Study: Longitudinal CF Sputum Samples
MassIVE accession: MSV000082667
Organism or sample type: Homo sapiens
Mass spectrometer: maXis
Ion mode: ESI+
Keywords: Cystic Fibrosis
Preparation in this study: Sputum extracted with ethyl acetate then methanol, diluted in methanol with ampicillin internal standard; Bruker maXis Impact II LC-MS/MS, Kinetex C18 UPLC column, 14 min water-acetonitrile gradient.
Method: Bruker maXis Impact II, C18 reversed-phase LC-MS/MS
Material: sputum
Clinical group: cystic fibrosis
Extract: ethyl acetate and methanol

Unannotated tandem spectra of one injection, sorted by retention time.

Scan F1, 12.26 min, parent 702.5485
strong (>30%): 184.0744
medium (5-30%): 185.0757 333.1988 335.2236 337.2722 338.2778 339.2870 364.2602 702.5470
weak (<5%): 85.0992 97.0651 135.1168 149.1374 150.0412 197.0800 204.1859 205.1903 217.1277 247.2530 264.1018 283.1530 299.0656 340.2892 419.2520 492.0548 522.5267 561.3843 563.5406

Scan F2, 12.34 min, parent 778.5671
strong (>30%): 146.9823 184.0733 597.4862 599.4950 721.4788 723.4924
medium (5-30%): 120.9681 125.0010 164.0085 185.0741 389.2992 463.2213 524.3206 575.4985 577.5200 598.4902 721.5521 722.4783 733.5102 775.5613
weak (<5%): 85.1008 155.1396 245.2348 337.2765 465.2508 501.3046 725.5508 775.6318

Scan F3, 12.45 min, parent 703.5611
strong (>30%): 184.0730
medium (5-30%): 333.2016 335.2194 339.2863 340.2893 364.2596 703.5598
weak (<5%): 99.0718 104.1071 109.1088 135.0774 148.1257 185.0767 209.0852 257.2493 277.1421 323.2860 329.1522 334.2033 336.2169 336.2438 337.2753 371.0999 475.3165 502.4905 563.5321 613.9119 701.5439

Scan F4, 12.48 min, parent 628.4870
strong (>30%): 560.4978 561.4995
medium (5-30%): 236.1332 264.2641 562.5033 563.5140 625.3265 626.6064
weak (<5%): 111.0418 285.0072 301.1044 501.4075 584.5883

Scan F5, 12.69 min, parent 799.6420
strong (>30%): 184.0740
medium (5-30%): 146.9792 185.0773 796.5114 796.6194 797.5401
weak (<5%): 97.0998 184.1867 195.0020 255.1584 294.3235 459.2480 467.2559 545.4639 599.4059 603.5521 656.5813 729.5134 736.5389 737.5414 738.5507 739.4775 741.4661 742.5632 742.5921 744.1966 781.6694 795.6132

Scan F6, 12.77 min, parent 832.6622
strong (>30%): 775.5216 832.6639
medium (5-30%): 146.9862 164.9902 184.0734 192.1480 265.2548 266.2575 455.2270 471.2724 531.3297 542.8543 629.6122 647.5026 649.5049 650.5064 650.5786 651.5240 652.5507 768.5884 769.6078 774.5460 774.6260 776.5378 776.6099 777.5867 830.5600 830.6040

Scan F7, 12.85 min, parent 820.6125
strong (>30%): 184.0723
medium (5-30%): 111.1177 155.1692 164.0095 184.1043 186.0851 395.2996 551.5036 616.5874 635.5236 637.5476 670.9415 756.5383 758.5255 759.5297 760.5455 763.5626 775.5173 818.5992 820.6121
weak (<5%): 95.0848 380.3661 385.1419 491.3231 615.5631 641.5186 757.5049 761.5361

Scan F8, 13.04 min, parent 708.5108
strong (>30%): 184.0738 551.3289
medium (5-30%): 185.0759 495.2680 496.2701 552.3344 607.3950 608.3966 663.4611 664.4542
weak (<5%): 328.0824 335.2624 337.2027 440.2120 480.4573 553.3428 665.4567 687.6044 706.5682 708.5058

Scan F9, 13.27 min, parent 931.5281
strong (>30%): 184.0769 286.9882 655.5744 931.5337
medium (5-30%): 153.1663 215.1118 268.1300 269.9933 283.0180 287.9978 305.0060 395.3160 541.1962 590.7194 619.5456 651.5353 653.5534 654.5538 656.5584 699.9188 724.4066 737.1743 756.6353 758.5677 784.5775 793.4941 796.5061 929.5086

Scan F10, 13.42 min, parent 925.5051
strong (>30%): 922.0090
medium (5-30%): 923.0081 925.5012
weak (<5%): 188.1242 341.3023 343.1920 603.5282 922.1336

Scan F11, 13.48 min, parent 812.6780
strong (>30%): 184.0737 629.5485 630.5527
medium (5-30%): 185.0747 341.3089 529.2703 577.5146 579.3039 605.5457 606.5576 627.5353 628.5566 631.5532 719.5420 810.6237
weak (<5%): 104.1089 207.9985 289.2681 603.5526 628.5292 671.3420 681.2841 733.5688 753.7875 754.6111 795.0134 810.1647 810.3858

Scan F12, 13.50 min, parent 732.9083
strong (>30%): 184.0733 732.9057
medium (5-30%): 120.0840 159.0909 185.0797 187.1435 337.2729 338.2730 339.2915 340.2970 589.5496 591.5768 728.4059 728.9061 729.8774 730.9093
weak (<5%): 307.2909 592.5661 603.5364 605.5460 639.3397 689.5128 696.4667 711.8404 728.5472 729.9955 730.4216 730.5723

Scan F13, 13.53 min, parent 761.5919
strong (>30%): 184.0732 577.5201
medium (5-30%): 110.0701 166.0865 184.1129 185.0817 186.0932 274.0982 292.0920 339.2835 366.1369 575.5032 578.5130 586.3125 628.5344 684.6427 694.2125 711.3737 724.9724 725.0702 734.8823 745.0115 746.1643 746.2981 752.7751 754.2241 758.5733 761.5884

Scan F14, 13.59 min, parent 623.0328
strong (>30%): 540.0063 558.0203 623.0275
medium (5-30%): 110.0230 125.9881 136.0738 157.0584 199.1730 246.9232 287.9672 352.0327 352.0868 367.2110 393.9739 415.9693 440.8141 449.7410 455.9829 456.7101 475.2019 475.9879 476.5337 477.9889 478.9920 540.0601 552.3066 586.0882 597.3995
